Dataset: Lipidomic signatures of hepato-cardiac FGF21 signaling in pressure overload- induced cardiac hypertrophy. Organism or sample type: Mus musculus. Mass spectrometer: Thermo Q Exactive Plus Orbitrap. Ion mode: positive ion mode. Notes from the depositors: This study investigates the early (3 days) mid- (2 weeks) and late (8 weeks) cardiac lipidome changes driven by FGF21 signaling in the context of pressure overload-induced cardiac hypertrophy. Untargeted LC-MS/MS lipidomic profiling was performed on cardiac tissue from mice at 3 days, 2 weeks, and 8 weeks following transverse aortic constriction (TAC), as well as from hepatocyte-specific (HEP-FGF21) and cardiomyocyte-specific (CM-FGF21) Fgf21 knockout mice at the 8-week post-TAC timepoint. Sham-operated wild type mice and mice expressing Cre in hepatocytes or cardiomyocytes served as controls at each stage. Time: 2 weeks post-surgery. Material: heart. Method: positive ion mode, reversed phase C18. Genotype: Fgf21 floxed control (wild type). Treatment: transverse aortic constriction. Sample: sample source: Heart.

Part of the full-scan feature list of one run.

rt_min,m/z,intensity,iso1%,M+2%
13.37,802.6753,8.6e5,-,-
13.37,876.6819,4.4e5,-,-
13.37,798.6371,4.4e5,-,-
13.37,854.6624,4.3e5,71,-
13.37,371.3148,4.1e5,-,-
13.37,776.5957,3.0e5,58,-
13.37,690.6869,9.7e4,-,-
13.37,610.5766,8.3e4,-,-
13.37,246.2424,7.6e4,-,-
13.37,165.0907,7.3e4,-,-
13.40,871.7360,7.8e5,58,-
13.40,706.5744,5.2e5,-,-
13.40,744.6267,5.2e5,50,-
13.40,778.5903,4.3e5,57,-
13.40,832.6198,2.3e5,-,-
13.40,715.5823,1.7e5,-,-
13.40,392.2866,1.5e5,-,-
13.40,831.5718,1.1e5,-,-
13.40,211.1327,9.3e4,-,-
13.44,612.5556,1.7e6,-,-
13.44,845.7205,8.1e5,61,-
13.44,514.5341,6.6e5,38,-
13.44,313.2729,2.9e5,-,-
13.44,522.5970,1.1e5,-,-
13.47,826.6650,8.9e5,51,-
13.47,819.6927,8.2e5,63,-
13.47,848.6836,5.4e5,52,-
13.47,339.2886,5.0e5,-,-
13.47,604.6021,4.7e5,46,-
13.47,630.6180,2.5e5,-,-
13.47,339.3442,1.1e5,-,-
13.47,752.5950,9.6e4,-,-
13.51,688.5875,1.6e6,-,-
13.51,839.6986,9.2e5,47,-
13.51,424.4869,8.2e5,29,-
13.51,838.6284,8.1e5,45,-
13.51,818.6059,3.0e5,-,-
13.51,770.6427,1.5e5,-,-
13.51,601.5187,1.2e5,-,-
13.51,316.2112,7.8e4,-,-
13.54,848.6150,1.0e6,-,-
13.54,169.1697,7.0e5,-,-
13.54,843.6486,2.0e5,-,-
13.54,334.1852,7.5e4,-,-
13.57,835.6643,1.7e6,53,15
13.57,892.6781,8.7e5,56,19
13.57,846.6209,2.8e5,64,-
13.57,512.5035,1.1e5,-,-
13.60,665.5912,1.4e6,-,-
13.60,866.6630,9.7e5,63,-
13.60,337.2730,5.2e5,-,-
13.60,762.6372,3.5e5,44,-
13.60,582.5931,1.3e5,-,-
13.64,746.6086,1.6e6,52,-
13.64,800.6173,1.1e6,-,-
13.64,796.5830,5.5e5,-,-
13.64,728.5956,3.0e5,41,-
13.64,787.6067,2.9e5,-,-
13.64,638.6083,2.8e5,-,-
13.64,756.6358,1.4e5,-,-
13.64,515.4242,7.4e4,-,-
13.67,868.6786,2.1e6,52,17
13.67,642.5800,1.5e6,-,-
13.67,850.6316,1.0e6,56,-
13.67,744.5911,2.7e5,52,-
13.67,473.2646,1.7e5,-,-
13.67,872.6374,1.2e5,-,-
13.67,611.6282,9.5e4,-,-
13.67,865.6481,8.8e4,-,-
13.71,824.6164,1.6e6,54,23
13.71,811.6672,3.7e5,-,-
13.74,664.5876,2.0e6,-,-
13.74,904.6785,5.8e5,54,-
13.74,732.6267,2.0e5,46,-
13.74,758.6436,7.9e4,-,-
13.74,162.1276,7.7e4,-,-
13.76,184.0731,1.6e6,-,-
13.76,833.7093,1.4e6,51,-
13.76,859.7371,9.0e5,49,-
13.76,902.6989,2.3e5,62,-
13.76,589.5667,1.6e5,-,-
13.76,892.6547,1.4e5,-,-
13.78,830.6624,1.7e6,49,15
13.78,804.6476,7.2e5,54,-
13.78,858.6372,5.7e5,-,-
13.78,721.5072,4.7e5,43,-
13.78,668.6187,1.1e5,-,-
13.78,895.6974,7.9e4,-,-
13.81,832.6212,1.0e6,46,-
13.81,680.7032,1.0e6,45,11
13.81,808.6213,8.7e5,51,-
13.81,593.5981,8.6e5,38,-
13.81,694.7189,5.3e5,45,-
13.81,651.6510,2.6e5,-,-
13.81,876.6846,2.5e5,59,-
13.81,707.4913,1.9e5,-,-
13.81,860.6383,1.1e5,-,-
13.83,638.6560,6.8e5,-,-
13.83,862.6315,3.5e5,-,-
13.83,694.4960,1.9e5,49,-
13.83,908.6442,1.1e5,-,-
13.83,597.6127,1.0e5,-,-
13.85,666.6401,9.3e5,45,-
13.85,742.6203,9.5e4,-,-
13.85,213.1904,9.5e4,-,-
13.85,170.0963,7.3e4,-,-
13.87,880.6792,1.9e5,-,-
13.87,740.6406,1.2e5,-,-
13.87,227.2060,8.9e4,-,-
13.90,640.6246,1.2e6,41,-
13.90,695.7033,1.2e6,44,-
13.90,708.5118,1.0e6,47,13
13.90,709.7188,9.8e5,-,-
13.90,666.6514,8.7e5,-,-
13.90,652.6361,4.8e5,-,-
13.90,778.5539,1.5e5,46,-
13.90,652.5883,1.2e5,-,-
13.92,732.5911,1.6e6,39,-
13.92,722.5275,1.5e6,45,12
13.92,596.5982,8.7e5,40,-
13.92,820.6636,8.4e5,-,-
13.92,810.6363,2.8e5,-,-
13.92,211.1933,2.5e5,-,-
13.92,754.5730,2.1e5,-,-
13.92,618.6192,1.7e5,-,-
13.92,662.6060,1.2e5,-,-
13.92,346.2583,7.6e4,-,-
13.93,830.7076,8.6e5,-,-
13.93,736.5433,4.1e5,50,-
13.93,780.5879,3.4e5,45,-
13.93,852.6871,3.2e5,50,-
13.93,834.6363,3.2e5,-,-
13.93,784.6222,3.1e5,-,-
13.93,676.6715,1.7e5,56,-
13.93,714.5885,8.9e4,-,-
13.93,408.2952,7.6e4,-,-
13.96,663.4539,2.1e6,45,11
13.96,735.7339,1.6e6,-,-
13.96,692.6665,1.5e6,48,-
13.96,802.6702,1.4e6,45,13
13.96,624.6403,1.4e6,43,8
13.96,693.6869,7.1e5,-,-
13.96,838.6318,6.0e5,46,-
13.96,808.6221,5.0e5,-,-
13.96,680.4803,4.9e5,48,-
13.96,639.6593,2.8e5,20,-
13.96,878.6999,1.3e5,-,-
13.96,487.3926,1.1e5,-,-
13.96,690.6875,9.6e4,-,-
13.96,450.3575,8.4e4,-,-
13.96,728.6047,8.1e4,-,-
13.96,770.6511,7.5e4,-,-
13.96,388.2325,7.5e4,-,-
14.00,918.6939,1.1e6,62,-
14.00,856.6784,9.8e5,52,12
14.00,804.7047,7.9e5,-,-
14.00,537.5353,6.5e5,43,-
14.00,624.6286,1.9e5,46,-
14.00,540.5350,1.4e5,-,-
14.00,685.4358,8.4e4,-,-
14.00,352.2325,7.8e4,-,-
14.01,841.7144,1.1e6,53,14
14.01,760.6218,9.3e5,48,-
14.01,651.5347,1.4e5,-,-
14.01,355.2835,8.7e4,-,-
14.01,170.1731,7.4e4,-,-
14.03,873.7522,7.5e5,60,-
14.03,640.5875,3.9e5,-,-
14.03,844.6611,2.4e5,63,-
14.03,746.6417,2.1e5,33,-
14.03,854.6993,2.0e5,-,-
14.03,500.3708,1.5e5,-,-
14.03,198.1486,9.4e4,-,-
14.06,772.6235,1.9e6,-,-
14.06,786.6395,1.9e6,52,-
14.06,818.6628,1.6e6,51,16
14.06,184.0731,1.5e6,-,-
14.06,785.6204,1.1e6,-,-
14.06,666.6029,7.3e5,38,-
14.06,828.6826,6.8e5,55,-
14.06,800.6558,2.6e5,-,-
14.06,596.6092,2.3e5,-,-
14.06,902.7318,1.9e5,52,-
14.06,1245.5306,1.8e5,-,-
14.06,339.2886,1.3e5,-,-
14.09,876.6466,7.8e5,-,-
14.09,550.6283,4.4e5,40,-
14.09,838.1805,1.5e5,-,-
14.09,332.2430,7.8e4,-,-
14.09,346.3465,7.3e4,-,-
14.11,575.5034,3.4e5,-,-
14.11,874.6528,2.5e5,43,-
14.11,180.1381,1.6e5,-,-
14.11,922.6596,1.3e5,-,-
14.11,866.6604,1.2e5,-,-
14.15,894.6942,7.9e5,48,21
14.15,654.6389,7.7e5,-,-
14.15,651.6386,3.1e5,-,-
14.15,772.2736,2.0e5,-,-
14.15,920.7106,1.6e5,-,-
14.15,428.3004,8.3e4,-,-
14.18,834.6788,1.5e6,-,-
14.18,794.6871,1.0e6,-,-
14.18,828.6476,3.7e5,-,-
14.18,632.6347,3.1e5,46,-
14.18,1054.7832,1.8e5,66,-
14.18,1141.8887,1.1e5,-,-
14.18,272.1852,7.7e4,-,-
14.21,802.6331,8.6e5,45,-
14.21,824.6144,1.4e5,-,-
14.21,372.2739,1.2e5,-,-
14.23,852.6480,1.6e6,56,14
14.23,878.6625,2.7e5,-,-
14.23,875.6332,1.4e5,-,-
14.23,748.5424,8.8e4,-,-
14.24,749.7502,2.0e6,54,12
14.24,706.6828,1.8e6,43,9
14.24,692.6668,9.0e5,43,11
14.24,707.7029,8.5e5,49,-
14.24,757.7220,3.8e5,-,-
14.24,771.7376,2.2e5,-,-
14.24,892.6772,2.2e5,60,-
14.24,763.7289,1.9e5,-,-
14.27,818.7201,9.7e5,25,-
14.27,764.5245,1.2e5,-,-
14.28,840.7018,1.2e5,-,-
14.30,656.5829,1.9e5,-,-
14.30,698.6300,1.0e5,-,-
14.31,828.6491,7.9e5,53,-
14.31,906.2599,3.1e5,-,-
14.31,682.5989,2.8e5,51,-
14.31,850.6302,1.8e5,-,-
14.31,1074.7896,1.2e5,69,-
14.33,650.6459,1.2e6,52,-
14.33,851.6981,5.5e5,48,13
14.33,708.6145,4.3e5,50,-
14.33,882.7091,3.8e5,67,-
14.33,832.6793,3.4e5,55,-
14.33,868.6939,3.1e5,53,-
14.33,846.6380,2.5e5,64,-
14.33,750.6614,2.1e5,-,-
14.33,911.7608,1.6e5,68,-
14.33,925.7770,1.0e5,-,-
14.35,624.6300,1.5e6,43,-
14.35,158.1538,1.6e5,-,-
14.35,734.6302,1.3e5,-,-
14.35,584.4739,7.3e4,-,-
14.38,858.6949,4.0e5,52,14
14.39,668.6553,1.3e6,47,-
14.39,662.6454,7.9e5,51,-
14.39,644.6343,4.0e5,42,-
14.39,1033.7446,3.6e5,60,-
14.39,1070.8376,2.3e5,-,-
14.39,1112.8840,2.0e5,-,-
14.39,575.5034,1.7e5,-,-
14.39,1099.8719,1.4e5,-,-
14.39,416.2639,1.1e5,-,-
14.39,684.6282,1.0e5,-,-
14.42,1028.7889,9.8e5,59,74
14.42,577.5191,9.4e5,45,-
14.42,695.7025,7.0e5,-,-
14.42,681.6701,3.4e5,-,-
14.42,826.7105,3.3e5,-,-
14.42,690.6371,1.7e5,-,-
14.42,448.3266,1.5e5,-,-
14.42,374.3412,1.3e5,-,-
14.42,502.3735,1.1e5,-,-
14.42,180.1017,1.1e5,-,-
14.42,516.4273,1.1e5,-,-
14.42,156.1381,1.1e5,-,-
14.42,517.3358,9.4e4,-,-
14.42,458.3473,8.0e4,-,-
14.42,546.3637,8.0e4,-,-
14.42,492.3531,7.9e4,-,-
14.42,492.4047,7.8e4,-,-
14.42,600.4688,7.4e4,-,-
14.43,835.5981,1.7e6,55,-
14.43,841.6800,8.4e5,-,-
14.43,786.6371,6.5e5,44,-
14.43,651.5343,4.6e5,-,-
14.43,856.7175,4.1e5,-,-
14.43,778.5898,4.0e5,-,-
14.43,282.2785,3.0e5,-,-
14.43,151.0751,2.9e5,-,-
14.43,388.2688,2.9e5,-,-
14.43,603.5338,2.7e5,-,-
14.43,360.2378,2.6e5,-,-
14.43,830.6990,2.6e5,-,-
14.43,374.2532,2.4e5,-,-
14.43,406.2796,2.4e5,-,-
14.43,831.7016,2.3e5,-,-
14.43,394.2795,2.0e5,-,-
14.43,402.2482,2.0e5,-,-
14.43,258.2787,1.6e5,-,-
14.43,627.5350,1.6e5,-,-
14.43,434.3109,1.5e5,-,-
14.43,446.2746,1.5e5,-,-
14.43,490.3373,1.5e5,-,-
14.43,444.2952,1.4e5,-,-
14.43,408.2952,1.4e5,-,-
14.43,422.2746,1.3e5,-,-
14.43,504.3529,1.3e5,-,-
14.43,529.4399,1.3e5,-,-
14.43,474.3059,1.3e5,-,-
14.43,332.2073,1.3e5,-,-
14.43,176.1279,1.2e5,-,-
14.43,337.2730,1.2e5,-,-
14.43,546.3999,1.2e5,-,-
14.43,506.3323,1.2e5,-,-
14.43,490.3009,1.1e5,-,-
14.43,378.2119,1.1e5,-,-
14.43,430.2797,1.1e5,-,-
14.43,486.3428,1.0e5,-,-
14.43,432.2590,1.0e5,-,-
14.43,208.1329,1.0e5,-,-
14.43,386.2533,1.0e5,-,-
14.43,597.6014,9.7e4,-,-
14.43,392.2273,9.7e4,-,-
14.43,573.4404,9.5e4,-,-
14.43,548.3790,9.4e4,-,-
14.43,458.3110,9.4e4,-,-
14.43,462.3423,9.4e4,-,-
14.43,170.1538,9.3e4,-,-
14.43,488.3579,9.2e4,-,-
14.43,478.3009,9.1e4,-,-
14.43,219.1378,9.1e4,-,-
14.43,182.1902,9.1e4,-,-
14.43,374.2168,8.9e4,-,-
14.43,372.2376,8.9e4,-,-
14.43,534.3636,8.8e4,-,-
14.43,414.3211,8.7e4,-,-
14.43,452.3211,8.5e4,-,-
14.43,195.1491,8.2e4,-,-
14.43,212.1968,7.9e4,-,-
14.43,352.3052,7.9e4,-,-
14.43,256.2995,7.8e4,-,-
14.43,516.3532,7.7e4,-,-
14.43,304.1751,7.6e4,-,-
14.43,400.3419,7.4e4,-,-
14.43,256.2631,7.4e4,-,-
14.46,817.6081,4.8e5,-,-
14.46,169.0856,4.6e5,-,-
14.46,804.6857,3.4e5,-,-
14.46,376.2323,2.1e5,-,-
14.46,390.2844,2.0e5,-,-
14.46,448.2902,2.0e5,-,-
14.46,450.3060,1.7e5,-,-
14.46,464.3217,1.5e5,-,-
14.46,222.1486,1.5e5,-,-
14.46,376.2688,1.4e5,-,-
14.46,404.3003,1.3e5,-,-
14.46,434.2746,1.2e5,-,-
14.46,520.3479,1.2e5,-,-
14.46,330.2274,1.2e5,-,-
14.46,290.1593,1.2e5,-,-
14.46,370.2583,1.2e5,-,-
14.46,227.1751,1.1e5,-,-
14.46,176.1392,1.1e5,-,-
14.46,342.2269,1.1e5,-,-
14.46,380.2639,1.1e5,-,-
14.46,472.3268,1.0e5,-,-
14.46,302.1956,9.9e4,-,-
14.46,356.2428,9.5e4,-,-
14.46,272.2579,9.2e4,-,-
14.46,418.2433,8.8e4,-,-
14.46,532.3483,8.8e4,-,-
14.46,304.2114,8.3e4,-,-
14.46,384.3469,8.3e4,-,-
14.46,360.2744,8.2e4,-,-
14.46,347.3133,8.2e4,-,-
14.46,330.2637,8.2e4,-,-
14.46,237.1483,8.2e4,-,-
14.46,617.4670,8.1e4,-,-
14.46,339.2887,8.1e4,-,-
14.46,306.1908,7.9e4,-,-
14.46,414.2847,7.8e4,-,-
14.46,441.3617,7.7e4,-,-
14.50,515.4241,2.6e5,-,-
14.50,884.7097,2.1e5,-,-
14.50,344.2425,1.5e5,-,-
14.50,416.3002,1.4e5,-,-
14.50,316.2114,8.1e4,-,-
14.52,695.5039,3.5e5,-,-
14.52,694.6352,2.2e5,-,-
14.52,788.6531,1.7e5,-,-
14.52,362.2166,1.3e5,-,-
14.52,450.3576,7.7e4,-,-
14.54,213.1904,1.5e5,-,-
14.54,668.6192,1.1e5,-,-
14.54,252.2279,9.2e4,-,-
14.56,225.2090,4.9e5,-,-
14.56,211.1934,4.3e5,-,-
14.56,227.2060,1.6e5,-,-
14.56,786.6607,1.5e5,-,-
14.56,812.6962,1.0e5,-,-
14.56,854.7450,8.1e4,-,-
14.57,239.2246,2.0e5,-,-
14.57,868.6775,9.4e4,-,-
14.57,865.7137,8.7e4,-,-
14.59,638.6453,7.6e5,-,-
